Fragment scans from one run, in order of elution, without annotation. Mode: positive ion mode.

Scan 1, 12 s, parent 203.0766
picco 82.994: 0.389, picco 101.002: 1.000, picco 101.945: 0.045, picco 119.015: 0.129, picco 143.011: 0.123, picco 143.047: 0.300, picco 161.018: 0.094, picco 161.056: 0.243, picco 161.963: 0.038

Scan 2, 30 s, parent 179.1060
picco 101.010: 0.054, picco 161.098: 0.474, picco 179.107: 1.000

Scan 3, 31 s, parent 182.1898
picco 54.989: 0.009, picco 55.057: 0.093, picco 71.957: 0.011, picco 77.038: 0.022, picco 98.975: 0.137, picco 100.114: 0.038, picco 164.107: 0.016, picco 182.188: 1.000

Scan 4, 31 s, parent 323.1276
picco 98.976: 1.000, picco 130.928: 0.144, picco 147.046: 0.406, picco 154.931: 0.104, picco 157.050: 0.262, picco 158.966: 0.238, picco 158.994: 0.264, picco 159.035: 0.317, picco 172.942: 0.138, picco 201.004: 0.089, picco 202.969: 0.239, picco 203.018: 0.090, picco 203.069: 0.119, picco 219.016: 0.186, picco 262.986: 0.374, picco 280.840: 0.351, picco 305.123: 0.476, picco 323.125: 0.998

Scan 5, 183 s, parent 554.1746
picco 73.048: 0.022, picco 207.032: 0.066, picco 223.064: 0.257, picco 225.043: 0.035, picco 266.999: 0.157, picco 268.980: 0.023, picco 281.051: 0.208, picco 285.010: 0.044, picco 297.083: 0.058, picco 299.063: 0.038, picco 341.016: 0.031, picco 355.070: 0.679, picco 371.102: 1.000, picco 429.087: 0.022, picco 445.116: 0.024, picco 519.139: 0.048, picco 537.152: 0.094, picco 554.175: 0.227

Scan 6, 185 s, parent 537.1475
picco 214.957: 0.059, picco 223.060: 0.149, picco 266.998: 0.196, picco 281.055: 0.100, picco 282.053: 0.268, picco 297.081: 0.069, picco 299.061: 0.104, picco 310.889: 0.070, picco 312.848: 0.141, picco 355.078: 0.489, picco 371.099: 1.000, picco 372.941: 0.675, picco 414.890: 0.163, picco 414.955: 0.081, picco 415.052: 0.163, picco 417.153: 0.163, picco 432.868: 0.208, picco 504.112: 0.090

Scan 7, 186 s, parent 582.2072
picco 371.099: 0.117, picco 415.849: 0.099, picco 417.902: 0.025, picco 433.902: 0.051, picco 433.940: 0.051, picco 582.210: 1.000

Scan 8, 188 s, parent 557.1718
picco 226.060: 0.095, picco 266.995: 0.178, picco 269.996: 0.119, picco 282.057: 0.152, picco 283.048: 0.168, picco 332.929: 0.166, picco 348.901: 0.119, picco 356.073: 0.291, picco 357.069: 0.557, picco 358.066: 0.463, picco 371.096: 0.122, picco 372.101: 0.385, picco 373.097: 0.368, picco 374.103: 1.000, picco 496.951: 0.121, picco 540.135: 0.126, picco 540.153: 0.126, picco 557.165: 0.450

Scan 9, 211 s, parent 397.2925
picco 149.023: 0.267, picco 150.026: 0.235, picco 155.034: 0.120, picco 173.042: 0.176, picco 216.948: 0.126, picco 256.960: 0.368, picco 256.970: 0.103, picco 272.996: 0.071, picco 275.005: 0.071, picco 276.946: 0.071, picco 285.168: 0.126, picco 303.182: 0.056, picco 316.982: 0.095, picco 317.020: 0.076, picco 318.959: 0.114, picco 337.102: 0.274, picco 380.216: 0.250, picco 397.291: 1.000

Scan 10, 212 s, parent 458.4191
picco 88.113: 0.978, picco 155.032: 0.218, picco 173.041: 0.136, picco 205.964: 0.137, picco 247.964: 0.100, picco 257.968: 0.102, picco 286.180: 0.310, picco 315.182: 0.085, picco 336.029: 0.087, picco 337.962: 0.190, picco 338.222: 0.146, picco 346.941: 0.089, picco 369.208: 0.092, picco 397.293: 0.365, picco 398.293: 1.000, picco 398.335: 0.095, picco 416.310: 0.503, picco 458.415: 0.732

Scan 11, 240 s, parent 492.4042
picco 60.082: 0.023, picco 102.128: 1.000, picco 251.046: 0.074, picco 307.114: 0.138, picco 363.172: 0.266, picco 411.087: 0.033, picco 419.235: 0.183, picco 475.295: 0.336, picco 492.401: 0.437

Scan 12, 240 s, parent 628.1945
picco 207.031: 0.051, picco 223.063: 0.234, picco 225.043: 0.037, picco 241.073: 0.038, picco 266.999: 0.169, picco 281.050: 0.198, picco 285.009: 0.043, picco 297.081: 0.079, picco 299.060: 0.044, picco 341.017: 0.166, picco 355.070: 0.940, picco 359.032: 0.035, picco 371.101: 1.000, picco 429.087: 0.156, picco 445.118: 0.275, picco 593.152: 0.100, picco 611.161: 0.068, picco 628.193: 0.735

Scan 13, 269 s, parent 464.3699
picco 73.012: 0.074, picco 73.048: 0.025, picco 74.098: 0.433, picco 117.072: 0.094, picco 298.000: 0.200, picco 429.075: 0.120, picco 429.109: 0.060, picco 447.109: 0.511, picco 464.373: 1.000

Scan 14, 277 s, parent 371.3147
picco 55.069: 0.048, picco 59.063: 0.169, picco 111.042: 0.308, picco 129.058: 0.369, picco 166.951: 0.231, picco 177.111: 0.087, picco 194.956: 0.182, picco 266.985: 0.425, picco 268.265: 0.266, picco 268.976: 1.000, picco 268.998: 0.053, picco 274.125: 0.161, picco 298.995: 0.056, picco 326.010: 0.352, picco 354.209: 0.306, picco 355.074: 0.061, picco 371.318: 0.658

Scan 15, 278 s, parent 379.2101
picco 113.134: 0.033, picco 130.926: 0.071, picco 149.028: 0.189, picco 172.941: 0.500, picco 214.953: 1.000, picco 216.943: 0.046, picco 232.968: 0.095, picco 256.964: 0.771, picco 257.964: 0.100, picco 257.977: 0.100, picco 258.954: 0.150, picco 258.977: 0.150, picco 274.971: 0.103, picco 275.016: 0.154, picco 293.026: 0.053, picco 336.969: 0.057

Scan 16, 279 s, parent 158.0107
picco 54.992: 0.034, picco 56.965: 0.034, picco 57.937: 0.206, picco 71.951: 0.038, picco 98.977: 1.000, picco 116.992: 0.281, picco 158.011: 0.028

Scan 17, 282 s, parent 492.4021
picco 88.112: 0.021, picco 102.128: 1.000, picco 175.117: 0.049, picco 251.047: 0.202, picco 307.108: 0.152, picco 325.224: 0.047, picco 340.974: 0.027, picco 363.170: 0.360, picco 385.103: 0.051, picco 403.985: 0.030, picco 419.218: 0.030, picco 419.233: 0.191, picco 432.006: 0.023, picco 475.294: 0.319, picco 492.400: 0.429

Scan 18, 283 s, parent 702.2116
picco 147.064: 0.051, picco 223.064: 0.184, picco 266.997: 0.116, picco 281.049: 0.139, picco 285.012: 0.043, picco 297.085: 0.108, picco 299.062: 0.054, picco 315.091: 0.098, picco 341.019: 0.202, picco 355.070: 0.592, picco 359.029: 0.063, picco 371.103: 0.545, picco 415.040: 0.047, picco 429.086: 0.443, picco 445.118: 0.333, picco 519.139: 0.050, picco 667.179: 0.138, picco 702.206: 1.000

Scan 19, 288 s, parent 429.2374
picco 147.064: 0.015, picco 149.044: 0.062, picco 264.922: 0.021, picco 299.051: 0.066, picco 322.924: 0.068, picco 324.960: 0.046, picco 324.995: 0.023, picco 341.018: 0.340, picco 368.919: 0.024, picco 369.202: 0.342, picco 383.342: 0.099, picco 387.213: 0.025, picco 429.238: 1.000

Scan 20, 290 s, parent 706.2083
picco 343.016: 0.109, picco 356.069: 0.095, picco 357.070: 0.264, picco 358.068: 0.101, picco 359.067: 0.115, picco 371.102: 0.079, picco 372.100: 0.092, picco 373.098: 0.284, picco 374.099: 0.130, picco 375.095: 0.111, picco 431.086: 0.171, picco 432.086: 0.093, picco 433.084: 0.124, picco 447.117: 0.170, picco 448.115: 0.103, picco 449.116: 0.181, picco 671.172: 0.126, picco 706.210: 1.000

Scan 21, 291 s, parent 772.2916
picco 88.113: 0.651, picco 250.174: 0.016, picco 772.287: 1.000

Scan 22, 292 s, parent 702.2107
picco 207.033: 0.028, picco 223.063: 0.156, picco 266.999: 0.093, picco 281.051: 0.188, picco 285.010: 0.031, picco 297.082: 0.105, picco 299.062: 0.038, picco 315.093: 0.029, picco 341.018: 0.264, picco 355.070: 0.689, picco 359.029: 0.052, picco 371.101: 0.635, picco 429.088: 0.463, picco 445.120: 0.448, picco 519.138: 0.037, picco 651.144: 0.026, picco 667.176: 0.151, picco 702.213: 1.000

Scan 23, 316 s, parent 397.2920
picco 149.023: 0.306, picco 155.033: 0.148, picco 173.043: 0.104, picco 214.952: 0.116, picco 216.945: 0.117, picco 230.970: 0.120, picco 232.827: 0.121, picco 232.922: 0.242, picco 232.962: 0.121, picco 256.966: 0.868, picco 258.888: 0.127, picco 262.153: 0.171, picco 276.940: 0.176, picco 285.167: 0.312, picco 303.176: 0.184, picco 336.986: 0.194, picco 352.359: 0.260, picco 397.292: 1.000

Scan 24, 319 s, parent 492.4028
picco 60.084: 0.037, picco 102.128: 1.000, picco 251.046: 0.042, picco 307.112: 0.159, picco 362.013: 0.020, picco 363.176: 0.319, picco 390.028: 0.032, picco 419.230: 0.164, picco 447.380: 0.034, picco 475.295: 0.519, picco 492.401: 0.324

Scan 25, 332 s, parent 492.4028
picco 102.128: 1.000, picco 251.045: 0.091, picco 307.106: 0.127, picco 325.215: 0.050, picco 363.171: 0.279, picco 369.009: 0.033, picco 419.236: 0.166, picco 475.185: 0.028, picco 475.295: 0.310, picco 492.405: 0.351

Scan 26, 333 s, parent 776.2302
picco 223.063: 0.067, picco 266.998: 0.052, picco 281.051: 0.157, picco 285.010: 0.018, picco 297.082: 0.068, picco 299.061: 0.040, picco 341.018: 0.154, picco 355.069: 0.460, picco 359.029: 0.029, picco 371.101: 0.458, picco 389.111: 0.032, picco 415.037: 0.033, picco 429.089: 0.234, picco 445.118: 0.271, picco 503.105: 0.184, picco 519.139: 0.059, picco 741.194: 0.176, picco 776.231: 1.000

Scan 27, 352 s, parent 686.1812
picco 207.034: 0.029, picco 223.065: 0.113, picco 266.999: 0.144, picco 281.049: 0.148, picco 285.014: 0.031, picco 297.080: 0.042, picco 299.063: 0.030, picco 341.020: 0.087, picco 355.069: 0.905, picco 371.102: 0.669, picco 373.079: 0.041, picco 429.093: 0.112, picco 445.123: 0.078, picco 447.096: 0.024, picco 686.185: 1.000

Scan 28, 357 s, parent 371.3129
picco 59.063: 0.072, picco 88.115: 0.042, picco 129.053: 0.071, picco 162.985: 0.092, picco 164.948: 0.098, picco 166.953: 0.203, picco 179.000: 0.048, picco 184.961: 0.043, picco 194.957: 0.175, picco 250.988: 0.192, picco 266.978: 0.154, picco 267.005: 0.161, picco 268.976: 1.000, picco 298.993: 0.109, picco 325.994: 0.089, picco 329.023: 0.065, picco 354.214: 0.152, picco 354.377: 0.084

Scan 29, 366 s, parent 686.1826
picco 207.030: 0.023, picco 223.064: 0.086, picco 267.000: 0.130, picco 268.980: 0.024, picco 281.052: 0.197, picco 285.013: 0.026, picco 297.081: 0.078, picco 299.063: 0.029, picco 341.019: 0.037, picco 355.069: 1.000, picco 371.101: 0.819, picco 373.080: 0.045, picco 429.089: 0.068, picco 669.159: 0.026, picco 686.183: 0.825

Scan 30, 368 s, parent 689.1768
picco 225.057: 0.056, picco 266.997: 0.057, picco 268.002: 0.057, picco 268.994: 0.068, picco 282.055: 0.095, picco 283.051: 0.121, picco 284.046: 0.077, picco 355.069: 0.248, picco 356.071: 0.444, picco 357.067: 0.428, picco 358.067: 0.313, picco 371.102: 0.193, picco 372.101: 0.277, picco 373.102: 0.328, picco 374.100: 0.286, picco 430.092: 0.056, picco 432.085: 0.061, picco 689.180: 1.000

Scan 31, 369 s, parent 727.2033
picco 59.062: 0.213, picco 335.122: 0.062, picco 454.866: 0.048, picco 478.886: 0.037, picco 500.835: 0.038, picco 516.862: 0.064, picco 516.875: 0.051, picco 542.877: 0.053, picco 558.880: 0.080, picco 560.957: 0.107, picco 562.969: 0.054, picco 574.700: 0.054, picco 586.760: 0.055, picco 602.874: 0.042, picco 622.905: 0.106, picco 665.086: 0.044, picco 665.265: 0.058, picco 727.206: 1.000

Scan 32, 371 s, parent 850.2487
picco 223.063: 0.033, picco 266.999: 0.037, picco 281.051: 0.083, picco 285.009: 0.013, picco 297.082: 0.035, picco 299.061: 0.021, picco 341.018: 0.107, picco 355.069: 0.447, picco 359.028: 0.021, picco 371.101: 0.260, picco 415.037: 0.020, picco 429.088: 0.149, picco 445.119: 0.162, picco 503.108: 0.046, picco 519.137: 0.028, picco 577.127: 0.021, picco 815.213: 0.134, picco 850.250: 1.000

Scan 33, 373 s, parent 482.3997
picco 133.086: 0.207, picco 177.111: 0.052, picco 213.965: 0.028, picco 225.072: 0.073, picco 275.009: 0.096, picco 283.180: 0.351, picco 312.931: 0.069, picco 441.290: 0.020, picco 465.359: 0.042, picco 465.381: 0.172, picco 465.411: 0.042, picco 482.405: 1.000

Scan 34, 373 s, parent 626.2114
picco 223.063: 0.133, picco 223.073: 0.059, picco 266.998: 0.124, picco 281.048: 0.216, picco 341.014: 0.122, picco 341.028: 0.073, picco 355.073: 0.386, picco 371.098: 0.674, picco 429.094: 0.137, picco 441.805: 0.111, picco 441.826: 0.056, picco 445.134: 0.195, picco 626.213: 1.000

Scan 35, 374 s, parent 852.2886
picco 281.052: 0.252, picco 341.018: 0.239, picco 342.017: 0.121, picco 343.017: 0.162, picco 355.070: 1.000, picco 356.071: 0.524, picco 357.068: 0.746, picco 371.101: 0.716, picco 372.102: 0.375, picco 373.100: 0.560, picco 429.089: 0.293, picco 430.090: 0.200, picco 431.088: 0.373, picco 445.121: 0.344, picco 446.121: 0.261, picco 447.118: 0.439, picco 505.106: 0.139, picco 817.214: 0.755

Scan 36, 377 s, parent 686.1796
picco 207.034: 0.055, picco 223.063: 0.149, picco 225.043: 0.036, picco 266.999: 0.060, picco 281.049: 0.223, picco 297.083: 0.108, picco 299.064: 0.042, picco 341.017: 0.092, picco 355.072: 0.488, picco 371.101: 0.310, picco 373.085: 0.025, picco 429.069: 0.023, picco 429.092: 0.157, picco 430.082: 0.023, picco 563.861: 0.022, picco 563.990: 0.026, picco 623.840: 0.023, picco 686.186: 1.000

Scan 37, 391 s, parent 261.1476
picco 98.976: 1.000, picco 99.979: 0.199, picco 99.991: 0.187, picco 158.999: 0.029, picco 159.033: 0.059, picco 160.003: 0.148, picco 200.015: 0.264, picco 218.948: 0.069, picco 258.277: 0.113

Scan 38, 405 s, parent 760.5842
picco 184.073: 0.194, picco 207.032: 0.028, picco 223.063: 0.095, picco 225.045: 0.020, picco 267.000: 0.103, picco 281.051: 0.155, picco 285.011: 0.042, picco 297.081: 0.033, picco 299.061: 0.039, picco 341.018: 0.200, picco 355.070: 0.728, picco 359.025: 0.045, picco 371.101: 0.643, picco 373.074: 0.022, picco 429.088: 0.263, picco 445.120: 0.305, picco 760.582: 1.000

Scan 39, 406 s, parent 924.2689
picco 221.084: 0.013, picco 223.064: 0.024, picco 267.000: 0.028, picco 281.052: 0.064, picco 297.083: 0.023, picco 299.062: 0.016, picco 341.017: 0.096, picco 355.071: 0.323, picco 359.029: 0.019, picco 371.102: 0.292, picco 415.039: 0.014, picco 429.089: 0.245, picco 445.120: 0.178, picco 503.107: 0.038, picco 519.140: 0.034, picco 651.146: 0.014, picco 889.229: 0.165, picco 924.271: 1.000

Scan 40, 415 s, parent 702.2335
picco 223.065: 0.082, picco 266.996: 0.061, picco 281.051: 0.066, picco 341.017: 0.072, picco 343.018: 0.046, picco 355.071: 0.342, picco 356.066: 0.107, picco 357.070: 0.111, picco 371.101: 0.312, picco 372.101: 0.137, picco 373.099: 0.234, picco 429.079: 0.114, picco 431.090: 0.041, picco 445.117: 0.192, picco 446.127: 0.060, picco 447.116: 0.102, picco 447.136: 0.041, picco 702.230: 1.000

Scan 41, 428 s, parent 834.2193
picco 223.063: 0.045, picco 266.995: 0.007, picco 281.051: 0.099, picco 297.085: 0.019, picco 341.015: 0.072, picco 355.072: 0.289, picco 371.101: 0.291, picco 429.087: 0.106, picco 445.119: 0.173, picco 445.149: 0.007, picco 834.221: 1.000

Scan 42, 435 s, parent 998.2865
picco 221.084: 0.009, picco 223.063: 0.013, picco 266.999: 0.015, picco 281.051: 0.052, picco 297.082: 0.015, picco 299.062: 0.015, picco 341.017: 0.056, picco 355.070: 0.211, picco 359.029: 0.013, picco 371.101: 0.231, picco 415.037: 0.013, picco 429.087: 0.175, picco 445.120: 0.142, picco 503.106: 0.085, picco 519.139: 0.029, picco 725.164: 0.008, picco 963.249: 0.135, picco 998.288: 1.000

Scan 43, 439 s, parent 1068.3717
picco 88.113: 0.103, picco 355.079: 0.007, picco 445.114: 0.016, picco 1033.285: 0.281, picco 1068.361: 1.000

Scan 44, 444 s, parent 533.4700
picco 55.021: 0.034, picco 115.021: 0.020, picco 143.016: 0.255, picco 144.021: 0.052, picco 161.031: 0.029, picco 329.215: 0.179, picco 330.219: 0.243, picco 348.226: 0.041, picco 515.413: 0.047, picco 516.418: 1.000

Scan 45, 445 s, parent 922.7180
picco 143.017: 0.046, picco 149.027: 0.031, picco 329.215: 0.166, picco 347.220: 0.021, picco 391.283: 0.062, picco 391.304: 0.030, picco 515.414: 1.000, picco 532.440: 0.542, picco 922.709: 0.026

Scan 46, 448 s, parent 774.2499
picco 73.050: 0.017, picco 184.072: 0.016, picco 221.088: 0.033, picco 223.067: 0.039, picco 266.999: 0.034, picco 281.052: 0.105, picco 285.001: 0.056, picco 297.084: 0.078, picco 341.016: 0.138, picco 355.068: 0.429, picco 371.098: 0.377, picco 429.087: 0.114, picco 445.117: 0.232, picco 503.120: 0.062, picco 519.144: 0.050, picco 659.879: 0.023, picco 713.884: 0.035, picco 774.255: 1.000

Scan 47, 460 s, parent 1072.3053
picco 221.084: 0.010, picco 266.998: 0.011, picco 281.052: 0.040, picco 297.083: 0.011, picco 299.062: 0.012, picco 341.017: 0.042, picco 355.069: 0.191, picco 359.028: 0.012, picco 371.101: 0.176, picco 415.037: 0.011, picco 429.089: 0.124, picco 445.120: 0.120, picco 503.107: 0.052, picco 519.139: 0.023, picco 577.126: 0.015, picco 1021.242: 0.009, picco 1037.270: 0.116, picco 1072.308: 1.000

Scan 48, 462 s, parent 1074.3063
picco 281.051: 0.024, picco 341.018: 0.023, picco 355.070: 0.103, picco 356.071: 0.045, picco 357.068: 0.043, picco 371.101: 0.090, picco 372.102: 0.042, picco 373.099: 0.042, picco 429.089: 0.054, picco 430.089: 0.034, picco 431.087: 0.035, picco 445.120: 0.055, picco 446.120: 0.030, picco 447.119: 0.036, picco 503.105: 0.020, picco 505.105: 0.019, picco 1039.266: 0.118, picco 1074.306: 1.000

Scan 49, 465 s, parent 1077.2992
picco 283.037: 0.125, picco 355.069: 0.467, picco 356.073: 0.351, picco 357.065: 0.819, picco 358.060: 0.633, picco 371.107: 0.573, picco 372.112: 0.645, picco 373.090: 0.383, picco 374.103: 0.503, picco 430.081: 0.128, picco 431.088: 0.334, picco 446.137: 0.314, picco 447.112: 0.314, picco 449.109: 0.079, picco 505.114: 0.250, picco 507.108: 0.251, picco 1042.257: 0.360, picco 1042.289: 1.000

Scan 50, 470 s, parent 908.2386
picco 207.033: 0.007, picco 223.063: 0.018, picco 267.000: 0.030, picco 281.053: 0.080, picco 297.081: 0.022, picco 299.058: 0.018, picco 341.017: 0.074, picco 355.070: 0.275, picco 359.025: 0.016, picco 371.101: 0.255, picco 415.044: 0.013, picco 429.088: 0.127, picco 445.123: 0.161, picco 447.095: 0.010, picco 503.107: 0.037, picco 519.140: 0.040, picco 521.121: 0.019, picco 908.239: 1.000

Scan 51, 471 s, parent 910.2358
picco 266.998: 0.017, picco 281.053: 0.045, picco 341.020: 0.054, picco 342.015: 0.022, picco 343.015: 0.025, picco 355.070: 0.136, picco 356.073: 0.058, picco 357.068: 0.072, picco 371.103: 0.120, picco 372.102: 0.052, picco 373.100: 0.085, picco 429.091: 0.049, picco 430.089: 0.034, picco 431.087: 0.048, picco 445.119: 0.055, picco 446.124: 0.039, picco 447.122: 0.074, picco 910.238: 1.000

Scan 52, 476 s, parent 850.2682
picco 281.051: 0.030, picco 341.024: 0.052, picco 355.071: 0.160, picco 356.061: 0.060, picco 357.077: 0.030, picco 371.101: 0.133, picco 372.105: 0.034, picco 373.099: 0.109, picco 429.098: 0.044, picco 430.099: 0.029, picco 431.083: 0.055, picco 445.118: 0.078, picco 447.114: 0.037, picco 850.270: 1.000

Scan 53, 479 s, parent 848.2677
picco 223.060: 0.026, picco 281.053: 0.030, picco 297.087: 0.061, picco 341.029: 0.106, picco 355.068: 0.249, picco 371.082: 0.051, picco 371.104: 0.246, picco 429.087: 0.228, picco 445.128: 0.241, picco 848.280: 1.000

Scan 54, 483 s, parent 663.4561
picco 273.169: 0.021, picco 327.069: 0.011, picco 383.132: 0.058, picco 439.202: 0.111, picco 439.239: 0.020, picco 479.037: 0.014, picco 495.260: 0.295, picco 495.294: 0.017, picco 551.327: 0.264, picco 562.423: 0.022, picco 576.406: 0.041, picco 600.998: 0.008, picco 601.115: 0.023, picco 607.387: 0.319, picco 619.094: 0.031, picco 663.452: 1.000

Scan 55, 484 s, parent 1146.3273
picco 221.084: 0.009, picco 266.998: 0.011, picco 281.051: 0.035, picco 297.083: 0.009, picco 299.061: 0.009, picco 341.017: 0.037, picco 355.069: 0.178, picco 359.030: 0.009, picco 371.101: 0.155, picco 415.036: 0.010, picco 429.088: 0.134, picco 445.120: 0.107, picco 503.107: 0.044, picco 519.138: 0.021, picco 577.126: 0.010, picco 1095.256: 0.011, picco 1111.281: 0.154, picco 1146.325: 1.000

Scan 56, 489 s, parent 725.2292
picco 59.063: 0.090, picco 335.136: 0.215, picco 335.217: 0.054, picco 413.267: 0.060, picco 514.930: 0.067, picco 560.935: 0.069, picco 566.785: 0.093, picco 576.872: 0.117, picco 594.906: 0.095, picco 600.876: 0.096, picco 602.896: 0.072, picco 620.919: 0.219, picco 725.225: 1.000

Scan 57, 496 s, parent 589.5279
picco 59.064: 0.263, picco 589.532: 1.000

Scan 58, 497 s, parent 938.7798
picco 113.132: 0.029, picco 149.025: 0.201, picco 167.033: 0.081, picco 261.151: 0.063, picco 279.160: 0.130, picco 391.282: 1.000, picco 408.302: 0.022, picco 419.348: 0.275, picco 475.410: 0.588, picco 531.401: 0.087, picco 531.460: 0.062, picco 531.481: 0.059, picco 548.501: 0.719, picco 876.448: 0.048, picco 876.809: 0.064, picco 938.787: 0.185

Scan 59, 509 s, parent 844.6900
picco 201.027: 0.055, picco 219.174: 0.084, picco 243.077: 0.214, picco 351.136: 0.190, picco 407.199: 0.183, picco 589.396: 0.126, picco 645.454: 0.105, picco 645.475: 0.040, picco 827.667: 1.000, picco 844.698: 0.437

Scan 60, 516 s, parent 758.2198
picco 147.065: 0.010, picco 149.044: 0.007, picco 207.032: 0.011, picco 221.083: 0.031, picco 225.043: 0.006, picco 267.000: 0.007, picco 281.051: 0.122, picco 295.104: 0.007, picco 299.062: 0.030, picco 326.966: 0.012, picco 341.019: 0.063, picco 355.070: 0.056, picco 359.027: 0.014, picco 415.036: 0.053, picco 429.090: 0.087, picco 503.108: 0.112, picco 755.787: 0.007, picco 758.223: 1.000

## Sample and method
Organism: Homo sapiens
Study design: Plasma lipidomics of patients with metabolic syndrome across several clinic visits, compared with control subjects. Pooled plasma, experiment pools and lipid standards serve as quality controls.
Run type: standard
Material: lipid standards
Dataset: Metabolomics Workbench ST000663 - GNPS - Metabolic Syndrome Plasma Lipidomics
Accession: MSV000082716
